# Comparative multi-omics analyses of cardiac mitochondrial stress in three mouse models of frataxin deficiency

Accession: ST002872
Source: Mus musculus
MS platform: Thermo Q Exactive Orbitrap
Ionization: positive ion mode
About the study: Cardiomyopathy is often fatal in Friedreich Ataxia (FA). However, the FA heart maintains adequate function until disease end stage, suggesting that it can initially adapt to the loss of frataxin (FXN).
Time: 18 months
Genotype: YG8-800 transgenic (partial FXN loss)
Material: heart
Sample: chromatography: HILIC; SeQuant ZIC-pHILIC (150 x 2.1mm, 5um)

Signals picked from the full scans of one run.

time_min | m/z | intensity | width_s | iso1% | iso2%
8.18 | 234.133 | 6.9e4 | 11 | - | -
8.20 | 246.094 | 2.4e5 | 11 | - | -
8.20 | 224.113 | 7.7e4 | 11 | - | -
8.20 | 183.121 | 6.6e4 | 40 | - | -
8.20 | 129.066 | 3.8e4 | 78 | - | -
8.20 | 115.069 | 3.3e4 | 98 | - | -
8.20 | 92.070 | 2.5e4 | 38 | - | -
8.22 | 137.071 | 9.1e4 | 38 | - | -
8.22 | 86.060 | 7.7e4 | 98 | - | -
8.22 | 252.144 | 6.2e4 | 13 | - | -
8.22 | 89.071 | 3.3e4 | 83 | - | -
8.24 | 128.082 | 2.5e4 | 49 | - | -
8.24 | 156.077 | 2.4e4 | 54 | - | -
8.27 | 112.087 | 2.5e5 | 50 | - | -
8.27 | 206.045 | 1.5e5 | 11 | - | -
8.27 | 103.086 | 1.1e5 | 49 | - | -
8.27 | 146.165 | 9.9e4 | 79 | - | -
8.27 | 228.027 | 8.8e4 | 11 | - | -
8.27 | 146.980 | 6.2e4 | 83 | - | -
8.27 | 141.102 | 4.9e4 | 33 | - | -
8.27 | 219.133 | 4.7e4 | 9 | - | -
8.27 | 249.082 | 3.4e4 | 11 | - | -
8.29 | 105.042 | 3.8e5 | 143 | - | -
8.29 | 189.073 | 2.9e5 | 10 | 8 | -
8.29 | 152.070 | 1.6e5 | 10 | - | -
8.29 | 94.065 | 1.4e5 | 19 | - | -
8.29 | 215.139 | 1.3e5 | 11 | - | -
8.29 | 393.297 | 4.7e4 | 22 | 21 | -
8.29 | 232.154 | 2.7e4 | 13 | - | -
8.31 | 180.105 | 1.1e5 | 81 | - | -
8.31 | 304.061 | 5.3e4 | 11 | - | -
8.31 | 80.948 | 4.7e4 | 66 | - | -
8.31 | 231.134 | 3.6e4 | 30 | - | -
8.31 | 137.065 | 3.1e4 | 78 | - | -
8.31 | 167.081 | 2.9e4 | 76 | - | -
8.31 | 292.035 | 2.8e4 | 66 | - | -
8.31 | 244.053 | 2.6e4 | 10 | - | -
8.31 | 143.118 | 2.6e4 | 72 | - | -
8.31 | 158.081 | 2.5e4 | 72 | - | -
8.33 | 72.081 | 4.0e5 | 11 | 4 | -
8.33 | 263.085 | 1.3e5 | 10 | - | -
8.33 | 162.050 | 1.1e5 | 10 | - | -
8.33 | 241.103 | 1.1e5 | 10 | - | -
8.33 | 159.112 | 7.9e4 | 23 | - | -
8.33 | 172.116 | 7.0e4 | 46 | - | -
8.33 | 126.102 | 3.5e4 | 38 | - | -
8.33 | 247.093 | 3.2e4 | 11 | - | -
8.33 | 245.149 | 3.2e4 | 19 | - | -
8.33 | 270.147 | 3.2e4 | 13 | - | -
8.33 | 279.092 | 2.9e4 | 83 | - | -
8.35 | 148.097 | 2.6e5 | 11 | 7 | -
8.35 | 277.089 | 1.2e5 | 9 | - | -
8.35 | 113.071 | 8.9e4 | 36 | - | -
8.35 | 405.199 | 4.4e4 | 25 | - | -
8.35 | 116.065 | 3.8e4 | 9 | - | -
8.35 | 171.089 | 3.1e4 | 8 | - | -
8.35 | 119.083 | 3.0e4 | 10 | - | -
8.35 | 229.119 | 2.7e4 | 36 | - | -
8.37 | 192.074 | 2.0e5 | 9 | 10 | -
8.37 | 250.050 | 1.1e5 | 22 | - | -
8.37 | 146.081 | 8.0e4 | 13 | - | -
8.37 | 214.056 | 5.6e4 | 11 | - | -
8.37 | 117.102 | 3.9e4 | 85 | - | -
8.39 | 322.054 | 1.3e5 | 10 | - | -
8.39 | 143.081 | 6.9e4 | 45 | - | -
8.39 | 157.097 | 6.2e4 | 13 | - | -
8.39 | 227.099 | 3.1e4 | 10 | - | -
8.39 | 327.157 | 3.0e4 | 9 | - | -
8.39 | 147.055 | 2.8e4 | 86 | - | -
8.39 | 182.078 | 2.7e4 | 8 | - | -
8.39 | 225.196 | 2.6e4 | 87 | - | -
8.41 | 306.080 | 4.0e5 | 10 | 12 | -
8.41 | 205.118 | 3.5e5 | 10 | 8 | -
8.41 | 70.065 | 2.1e5 | 9 | - | -
8.41 | 104.110 | 1.8e5 | 13 | - | -
8.41 | 90.055 | 1.5e5 | 88 | - | -
8.41 | 170.081 | 4.6e4 | 11 | - | -
8.41 | 198.088 | 2.9e4 | 8 | - | -
8.43 | 284.098 | 2.8e5 | 13 | 13 | -
8.43 | 152.056 | 2.6e5 | 11 | 6 | -
8.43 | 186.087 | 1.1e5 | 9 | - | -
8.43 | 161.092 | 1.1e5 | 10 | - | -
8.43 | 239.087 | 1.0e5 | 9 | - | -
8.43 | 299.118 | 8.1e4 | 10 | - | -
8.43 | 261.069 | 6.3e4 | 9 | - | -
8.43 | 174.149 | 4.3e4 | 13 | - | -
8.43 | 164.067 | 4.3e4 | 59 | - | -
8.43 | 147.117 | 4.3e4 | 15 | - | -
8.43 | 159.099 | 4.1e4 | 110 | - | -
8.43 | 302.045 | 2.9e4 | 9 | - | -
8.43 | 245.012 | 2.8e4 | 9 | - | -
8.43 | 255.064 | 2.4e4 | 6 | - | -
8.46 | 148.114 | 1.5e5 | 13 | 14 | -
8.46 | 189.970 | 3.2e4 | 19 | - | -
8.46 | 126.091 | 2.9e4 | 85 | - | -
8.48 | 107.967 | 3.0e5 | 9 | - | -
8.48 | 105.104 | 1.3e5 | 13 | - | -
8.48 | 106.045 | 3.3e4 | 9 | - | -
8.48 | 391.057 | 2.4e4 | 13 | - | -
8.50 | 124.076 | 2.7e5 | 11 | 10 | -
8.50 | 164.073 | 8.3e4 | 13 | - | -
8.50 | 164.091 | 5.3e4 | 10 | - | -
8.50 | 219.098 | 4.7e4 | 9 | - | -
8.50 | 257.047 | 3.2e4 | 6 | - | -
8.50 | 110.060 | 2.9e4 | 66 | - | -
8.50 | 288.202 | 2.7e4 | 15 | - | -
8.50 | 195.031 | 2.6e4 | 13 | - | -
8.52 | 192.944 | 1.0e5 | 13 | - | -
8.52 | 209.052 | 9.7e4 | 15 | - | -
8.52 | 235.066 | 6.5e4 | 11 | - | -
8.52 | 197.980 | 6.5e4 | 10 | - | -
8.52 | 172.133 | 4.2e4 | 43 | - | -
8.52 | 241.079 | 4.1e4 | 9 | - | -
8.52 | 208.918 | 3.9e4 | 6 | - | -
8.52 | 168.025 | 3.7e4 | 10 | - | -
8.52 | 324.128 | 3.2e4 | 6 | - | -
8.52 | 168.051 | 2.4e4 | 21 | - | -
8.54 | 107.967 | 3.4e5 | 10 | - | -
8.54 | 148.993 | 1.5e5 | 16 | - | -
8.54 | 239.106 | 1.1e5 | 9 | - | -
8.54 | 104.112 | 7.4e4 | 11 | - | -
8.54 | 147.047 | 6.6e4 | 11 | - | -
8.54 | 123.941 | 5.5e4 | 16 | - | -
8.54 | 404.031 | 4.6e4 | 14 | - | -
8.54 | 199.039 | 3.9e4 | 11 | - | -
8.54 | 261.087 | 3.6e4 | 6 | - | -
8.54 | 112.039 | 3.6e4 | 5 | - | -
8.54 | 267.136 | 3.4e4 | 6 | - | -
8.54 | 190.020 | 3.0e4 | 9 | - | -
8.54 | 208.025 | 3.0e4 | 69 | - | -
8.54 | 165.925 | 3.0e4 | 20 | - | -
8.56 | 70.065 | 1.8e5 | 8 | - | -
8.56 | 102.055 | 1.1e5 | 103 | - | -
8.56 | 319.054 | 9.7e4 | 21 | - | -
8.56 | 230.167 | 8.7e4 | 7 | - | -
8.56 | 277.921 | 5.5e4 | 9 | - | -
8.56 | 224.088 | 5.5e4 | 19 | - | -
8.56 | 125.083 | 4.4e4 | 10 | - | -
8.56 | 70.063 | 4.0e4 | 5 | - | -
8.56 | 190.050 | 2.6e4 | 14 | - | -
8.56 | 164.081 | 2.6e4 | 9 | - | -
8.58 | 191.102 | 2.6e5 | 9 | - | -
8.58 | 140.001 | 6.1e4 | 35 | - | -
8.58 | 126.022 | 5.3e4 | 19 | - | -
8.58 | 120.065 | 5.0e4 | 14 | - | -
8.58 | 225.029 | 4.9e4 | 11 | - | -
8.58 | 332.254 | 3.7e4 | 8 | - | -
8.58 | 142.035 | 3.1e4 | 10 | - | -
8.60 | 72.080 | 1.6e5 | 12 | - | -
8.60 | 100.039 | 3.5e4 | 78 | - | -
8.60 | 185.059 | 2.5e4 | 17 | - | -
8.62 | 183.061 | 1.8e5 | 59 | - | -
8.62 | 141.066 | 1.7e5 | 12 | - | -
8.62 | 142.086 | 1.7e5 | 14 | - | -
8.62 | 190.143 | 7.7e4 | 9 | - | -
8.62 | 267.110 | 5.8e4 | 11 | - | -
8.62 | 214.996 | 3.6e4 | 9 | - | -
8.62 | 288.030 | 3.5e4 | 16 | - | -
8.62 | 211.096 | 3.0e4 | 22 | - | -
8.64 | 166.051 | 2.7e5 | 35 | - | -
8.64 | 241.049 | 8.8e4 | 84 | - | -
8.64 | 232.161 | 8.6e4 | 14 | - | -
8.64 | 229.245 | 7.9e4 | 11 | - | -
8.64 | 242.115 | 7.3e4 | 10 | - | -
8.64 | 229.120 | 7.1e4 | 10 | - | -
8.64 | 392.147 | 7.1e4 | 6 | - | -
8.64 | 114.055 | 6.3e4 | 7 | - | -
8.64 | 182.032 | 5.7e4 | 6 | - | -
8.64 | 291.702 | 4.8e4 | 12 | - | -
8.64 | 200.997 | 4.1e4 | 10 | - | -
8.64 | 331.981 | 3.9e4 | 9 | - | -
8.64 | 144.138 | 3.7e4 | 5 | - | -
8.66 | 222.054 | 2.0e5 | 156 | - | -
8.66 | 208.075 | 1.6e5 | 111 | - | -
8.66 | 200.023 | 4.8e4 | 10 | - | -
8.66 | 176.139 | 4.4e4 | 9 | - | -
8.66 | 223.041 | 3.1e4 | 9 | - | -
8.68 | 104.992 | 1.9e5 | 21 | - | -
8.68 | 206.027 | 1.8e5 | 60 | - | -
8.68 | 151.096 | 8.5e4 | 106 | - | -
8.68 | 369.212 | 6.7e4 | 16 | - | -
8.68 | 197.059 | 5.6e4 | 11 | - | -
8.68 | 354.284 | 5.4e4 | 97 | - | -
8.68 | 149.023 | 3.5e4 | 23 | - | -
8.68 | 156.138 | 2.9e4 | 93 | - | -
8.71 | 329.006 | 1.1e5 | 35 | - | -
8.71 | 186.995 | 7.0e4 | 9 | - | -
8.71 | 173.092 | 6.8e4 | 5 | - | -
8.71 | 149.071 | 4.5e4 | 9 | - | -
8.71 | 226.073 | 4.0e4 | 6 | - | -
8.73 | 146.081 | 1.2e5 | 11 | - | -
8.75 | 168.101 | 3.9e5 | 7 | - | -
8.75 | 162.096 | 1.3e5 | 16 | - | -
8.75 | 153.066 | 4.8e4 | 6 | - | -
8.77 | 95.060 | 3.9e5 | 29 | - | -
8.77 | 162.100 | 2.3e5 | 9 | - | -
8.77 | 144.927 | 7.7e4 | 12 | - | -
8.77 | 227.069 | 5.9e4 | 67 | - | -
8.77 | 85.027 | 5.3e4 | 9 | - | -
8.79 | 185.098 | 1.0e5 | 12 | - | -
